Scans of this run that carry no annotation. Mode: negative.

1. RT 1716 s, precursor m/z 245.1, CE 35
129.9,61
187.1,12
227.1,999

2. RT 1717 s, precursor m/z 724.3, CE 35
438.6,13
492.3,61
493.4,16
552.4,15
574.3,22
592.5,13
609.4,57
610.4,24
627.5,11
671.3,69
672.2,38
682.5,12
689.3,643
690.4,245
702.7,15
706.4,999
707.4,570
708.4,62
715.5,16

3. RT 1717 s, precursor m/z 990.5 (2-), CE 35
519.7,45
739.6,41
747.9,36
753.8,62
762.6,43
763.6,37
771.4,76
853.9,79
859.7,174
863.0,138
868.5,987
869.2,999
877.8,471
878.5,37
902.4,35
908.7,30
917.5,53
926.0,32
938.7,34
954.7,62
960.7,104
966.7,70
969.9,45
972.5,378
973.1,491
974.2,32
981.6,70
1220.6,30
1396.6,44
1398.0,30
1398.7,36
1426.8,33
1544.8,55
1623.7,56
1738.0,69
1958.5,50

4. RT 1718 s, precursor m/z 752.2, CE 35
259.2,14
265.2,10
340.3,23
368.5,21
421.6,14
458.3,16
491.2,14
492.0,18
501.3,14
569.5,23
575.4,29
580.4,11
587.4,17
605.3,12
626.5,35
627.9,60
631.3,16
636.8,18
643.2,14
650.9,19
652.3,30
670.5,51
685.7,46
688.3,127
693.7,61
704.2,70
707.7,15
708.7,18
716.2,99
722.2,66
729.4,105
730.2,71
733.6,83
734.3,999
742.3,150
743.3,83

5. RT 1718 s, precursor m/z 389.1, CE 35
110.9,12
128.0,16
129.1,58
146.9,160
164.3,114
172.9,25
183.0,11
184.2,15
191.0,999
197.0,39
198.2,31
203.1,127
208.9,66
219.1,23
227.1,19
242.2,35
243.1,41
259.2,19
261.1,63
267.4,17
277.3,127
289.6,21
296.9,15
299.1,672
306.3,29
313.1,14
328.3,66
330.4,10
341.2,30
343.2,192
345.3,437
352.9,88
355.3,48
370.2,175
371.1,620
372.2,18

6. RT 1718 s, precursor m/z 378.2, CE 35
334.3,999
360.3,11

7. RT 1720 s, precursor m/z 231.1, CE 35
187.0,999
197.0,12

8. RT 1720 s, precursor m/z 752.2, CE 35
228.3,15
232.1,18
458.3,58
483.3,13
492.3,28
507.6,13
539.6,15
569.2,49
587.4,23
602.0,25
621.0,20
625.8,16
627.7,38
637.2,52
661.3,23
669.6,35
670.4,117
674.1,13
684.9,113
685.6,36
688.2,86
690.5,21
694.0,114
694.7,51
704.3,17
716.4,100
720.9,13
722.2,79
723.3,27
725.1,30
729.4,71
730.3,14
731.0,14
733.7,313
734.4,999
742.7,335

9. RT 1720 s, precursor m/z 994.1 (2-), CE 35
339.3,63
454.4,67
583.8,58
677.7,144
720.4,87
726.2,286
735.1,519
735.7,128
770.6,61
810.1,100
858.8,158
867.7,245
873.3,70
921.4,104
928.5,166
936.5,999
937.2,659
944.4,109
949.6,79
957.7,64
973.1,146
973.7,78
975.5,296
976.5,501
977.2,225
978.5,64
997.1,80
1160.4,83
1290.8,207
1355.8,176
1356.8,76
1453.9,82
1471.2,85
1515.9,341
1516.9,320
1741.6,130

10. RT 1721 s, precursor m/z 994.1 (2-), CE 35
339.4,108
454.4,79
735.3,187
744.5,135
759.1,91
795.8,116
804.2,141
810.4,211
867.5,112
868.1,170
880.4,150
889.9,59
902.1,88
921.5,136
928.7,228
936.9,999
937.8,840
951.4,84
964.9,77
970.5,96
973.7,344
974.3,81
977.0,344
978.1,66
1123.0,55
1355.9,123
1357.0,72
1452.8,74
1453.9,65
1471.0,78
1472.3,194
1516.0,143
1516.9,122
1518.1,58
1874.7,58
1964.7,92

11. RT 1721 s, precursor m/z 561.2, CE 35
217.1,76
279.1,70
280.9,163
282.3,95
283.1,124
312.2,104
334.9,125
360.2,138
373.5,141
413.2,160
426.6,80
427.2,104
431.3,53
442.9,55
445.3,229
446.2,54
463.1,117
477.1,107
481.2,93
487.3,96
489.3,118
490.2,70
498.9,281
514.7,143
517.1,315
517.7,216
519.3,377
523.2,69
524.3,104
525.3,195
526.5,136
530.4,228
541.3,209
542.4,999
543.5,915
544.4,140

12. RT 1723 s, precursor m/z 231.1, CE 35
187.1,999

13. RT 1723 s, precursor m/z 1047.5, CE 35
469.4,22
559.4,30
672.7,17
833.0,24
871.6,37
914.6,36
915.6,30
918.4,25
932.6,31
1003.6,31
1011.5,175
1012.6,98
1024.2,22
1029.6,999
1030.6,150

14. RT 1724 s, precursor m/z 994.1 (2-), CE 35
454.3,30
500.2,26
659.7,21
677.6,58
678.5,24
735.2,143
747.1,20
809.9,148
830.9,30
858.5,27
867.3,26
868.0,57
880.8,23
915.3,39
916.2,35
928.0,61
928.6,47
936.8,666
937.7,68
973.1,76
973.9,133
976.5,144
977.3,54
1062.6,23
1177.6,51
1355.6,26
1356.8,45
1453.0,37
1470.7,67
1471.8,66
1515.3,32
1516.1,67
1516.9,51
1517.9,24
1874.7,22
1969.1,999

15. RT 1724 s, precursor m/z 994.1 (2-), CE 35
339.2,108
436.3,33
454.5,95
455.3,32
677.7,153
727.7,47
735.2,206
744.8,50
746.3,29
867.8,233
928.1,38
936.8,999
950.1,52
951.4,31
954.0,65
955.9,34
958.6,33
963.7,55
964.7,42
973.1,201
973.8,68
976.2,96
976.8,168
1090.6,29
1242.8,29
1262.6,30
1357.0,62
1452.7,30
1453.7,28
1471.7,29
1472.9,34
1497.6,27
1498.9,32
1499.9,57
1515.7,226
1516.8,62

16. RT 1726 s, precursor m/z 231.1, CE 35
187.1,999

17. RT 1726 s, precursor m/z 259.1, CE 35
128.0,66
130.0,56
201.2,12
215.2,12
229.1,13
241.1,999

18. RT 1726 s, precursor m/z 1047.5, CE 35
354.2,14
469.5,23
536.3,11
559.5,34
593.7,10
619.2,15
662.5,10
914.7,25
915.7,24
918.6,13
924.6,24
932.5,43
965.6,16
986.6,14
1003.7,11
1011.6,91
1012.5,73
1017.1,10
1029.5,999
1030.6,187

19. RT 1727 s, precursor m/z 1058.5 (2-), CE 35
381.3,29
818.6,15
838.5,12
971.0,37
971.8,14
973.0,15
978.7,34
979.6,20
980.2,13
987.8,123
991.8,12
995.3,13
1000.8,260
1009.8,999
1027.6,38
1036.5,29
1037.2,35
1040.8,28
1637.8,37
1638.7,26
1964.1,33

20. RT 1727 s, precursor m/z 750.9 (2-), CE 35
597.4,55
619.5,56
621.2,44
627.4,406
628.1,262
636.2,126
644.9,139
645.6,50
649.5,89
676.4,88
684.6,706
689.7,48
693.7,722
701.6,90
713.8,56
715.0,47
720.0,74
721.0,61
721.6,45
728.7,156
730.5,141
733.2,999
733.9,69
736.7,89
741.8,266
742.6,84
844.6,46
858.5,59
883.8,61
972.7,82
1109.8,46
1237.5,64
1255.5,163
1256.7,191
1290.6,55
1291.8,55

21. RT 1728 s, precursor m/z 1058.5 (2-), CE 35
381.3,23
753.9,13
818.9,20
949.2,10
971.1,29
979.1,36
980.5,44
987.8,166
988.7,25
994.7,26
1000.8,281
1001.6,11
1009.8,999
1028.2,11
1036.7,81
1037.7,17
1040.7,35
1043.4,22
1180.7,18
1637.9,49
1638.8,35

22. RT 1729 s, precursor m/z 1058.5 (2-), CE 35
381.3,32
818.6,23
838.5,13
920.2,11
951.7,22
971.1,28
972.6,14
978.6,60
980.0,40
985.3,13
987.7,172
988.7,25
994.8,34
1000.6,257
1001.3,18
1009.6,999
1012.3,13
1014.4,10
1020.1,13
1027.4,33
1028.6,19
1036.5,115
1037.5,12
1041.1,11
1043.5,29
1593.7,13
1637.8,77
1959.5,13

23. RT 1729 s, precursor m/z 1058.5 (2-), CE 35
381.1,13
819.0,21
819.7,10
861.4,14
949.5,14
971.6,38
972.8,12
979.3,42
980.5,25
981.3,10
988.2,144
991.9,17
995.4,49
1001.2,226
1010.3,999
1028.0,32
1036.2,16
1037.2,68
1038.0,27
1638.9,36
1639.9,24

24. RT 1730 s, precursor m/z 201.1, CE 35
86.9,48
88.8,13
130.1,625
157.0,999
183.0,35

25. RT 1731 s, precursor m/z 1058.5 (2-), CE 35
381.3,21
818.7,24
958.0,13
970.9,12
971.7,14
972.5,10
978.8,33
980.0,20
987.9,157
992.1,21
994.5,28
995.2,12
1000.5,116
1001.2,136
1009.8,999
1027.7,46
1028.6,10
1034.6,15
1036.7,121
1037.8,17
1040.9,14
1043.5,19
1637.7,47
1638.8,35
1998.2,58

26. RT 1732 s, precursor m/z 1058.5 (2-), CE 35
381.3,40
818.5,25
838.3,14
971.0,24
978.5,32
980.1,18
985.5,17
987.6,109
988.7,11
991.7,14
994.6,33
1000.6,314
1009.6,999
1010.6,12
1019.4,18
1027.5,24
1028.6,16
1036.5,114
1040.7,15
1043.7,29
1180.7,11
1406.7,16
1619.9,11
1637.9,89
1689.7,11
1992.1,14
1996.4,13

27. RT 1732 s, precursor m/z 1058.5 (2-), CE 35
381.3,30
819.1,20
949.8,23
951.5,14
971.6,42
979.3,70
980.5,52
986.0,11
988.2,198
989.3,42
991.8,13
994.9,28
995.6,12
1001.2,371
1002.2,16
1010.0,999
1010.7,323
1011.6,14
1028.2,44
1037.2,115
1038.2,19
1041.0,22
1044.2,18
1620.6,14
1637.9,24
1638.9,66
1640.0,22
1943.3,23

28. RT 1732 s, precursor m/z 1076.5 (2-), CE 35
428.3,25
594.4,40
647.3,21
659.5,50
790.4,35
901.2,47
915.9,36
918.5,32
925.3,66
963.5,74
984.4,21
986.1,23
997.7,22
1009.7,58
1028.6,28
1031.2,90
1032.6,31
1042.9,38
1049.4,182
1052.1,69
1052.9,45
1054.0,121
1056.6,48
1058.3,999
1059.1,23
1060.9,38
1404.0,28
1544.6,37
1627.5,42
1719.7,27
1932.6,26
1941.4,22
1972.4,20
1984.3,19
1995.2,58
1998.1,66

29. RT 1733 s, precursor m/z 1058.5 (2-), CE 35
381.3,22
957.3,11
972.5,19
979.6,30
980.6,19
988.0,17
988.7,73
995.6,12
996.2,10
1001.5,150
1002.3,41
1010.1,181
1010.8,453
1011.6,12
1028.5,23
1037.5,64
1041.7,43
1044.4,20
1638.1,15
1638.8,13
1639.8,37
1900.9,60
1962.1,40
1988.2,14
1993.0,999

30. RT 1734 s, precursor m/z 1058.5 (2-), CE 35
381.4,24
796.6,12
838.4,25
934.5,10
943.3,21
958.0,18
971.1,36
978.7,41
980.2,43
987.6,134
989.1,11
994.6,19
1000.6,277
1009.6,999
1010.4,14
1011.1,11
1013.7,11
1015.6,44
1020.0,15
1027.6,26
1028.3,23
1034.6,11
1036.6,120
1037.6,16
1040.6,39
1406.7,13
1619.9,14
1637.9,67
1950.4,22
1975.5,11
1999.0,74

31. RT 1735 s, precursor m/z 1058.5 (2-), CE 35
381.3,46
712.3,17
819.0,14
949.8,22
963.0,12
966.9,16
971.7,45
979.0,31
980.5,70
985.9,15
986.7,27
988.1,140
988.7,69
992.6,25
995.1,14
995.8,12
999.1,20
1001.1,244
1001.8,83
1010.1,999
1010.7,336
1022.2,23
1022.9,17
1028.0,17
1029.0,20
1037.1,56
1038.0,39
1041.3,26
1044.2,54
1408.1,12
1594.5,14
1637.9,25
1638.8,35
1639.9,12

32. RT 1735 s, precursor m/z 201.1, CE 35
87.0,31
113.9,11
130.0,658
140.1,15
157.0,999
183.1,30

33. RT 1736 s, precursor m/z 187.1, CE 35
72.9,26
130.0,999
143.1,367
169.0,16

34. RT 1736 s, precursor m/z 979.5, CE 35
355.3,21
390.6,47
400.3,37
434.6,43
521.3,60
543.4,52
562.5,19
592.4,36
709.7,43
727.1,32
727.7,81
733.7,34
747.5,57
751.1,20
752.6,44
762.3,19
769.5,357
780.5,23
806.7,126
824.4,893
833.0,32
834.6,58
842.3,48
868.2,16
891.9,58
912.4,153
917.8,53
920.6,25
922.0,90
935.3,23
944.7,158
948.0,51
952.9,17
955.9,65
961.4,964
962.6,999

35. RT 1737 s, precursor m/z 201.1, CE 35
87.0,44
130.0,616
157.0,999
183.1,30

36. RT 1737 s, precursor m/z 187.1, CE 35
72.9,38
130.0,999
143.0,364
169.1,13

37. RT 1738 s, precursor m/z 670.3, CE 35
369.3,63
382.5,12
449.0,12
467.4,33
484.3,54
497.0,15
502.2,65
532.4,12
570.1,11
579.9,16
589.2,74
590.4,17
604.3,38
608.5,17
617.8,14
620.7,25
621.8,33
624.2,14
626.6,89
634.3,52
638.8,13
639.9,29
652.3,999
653.2,44
654.8,43
660.9,60

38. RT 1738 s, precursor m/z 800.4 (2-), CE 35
586.2,43
608.6,20
624.9,107
625.5,83
647.3,91
661.6,19
674.8,34
677.8,18
697.4,22
705.5,64
721.4,18
726.3,18
733.6,34
734.5,72
738.4,21
743.0,40
747.4,43
748.1,43
755.4,40
756.5,41
757.1,52
760.7,293
761.4,112
765.4,138
769.6,999
770.3,20
778.6,895
781.6,51
782.4,193
783.2,359
783.8,21
791.6,22
1215.6,20
1258.8,27
1259.5,30
1338.4,24

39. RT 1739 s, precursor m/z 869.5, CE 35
398.4,17
442.4,14
510.4,32
540.5,14
564.1,20
621.5,20
633.2,11
639.4,11
651.5,33
660.4,36
669.7,45
692.7,15
710.6,383
722.6,205
740.6,999
753.8,20
754.5,14
778.8,15
784.8,14
795.3,19
806.9,14
825.6,31
827.2,15
831.4,13
838.3,46
839.7,272
851.5,120
855.0,28

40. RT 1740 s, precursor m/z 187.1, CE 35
73.0,31
130.0,999
143.0,359
169.1,11

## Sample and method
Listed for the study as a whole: food metagenome, blank sample
Mass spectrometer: LTQ-FT (Thermo Fisher Scientific)
Sample: organism: food metagenome; food: Pork hum
Title: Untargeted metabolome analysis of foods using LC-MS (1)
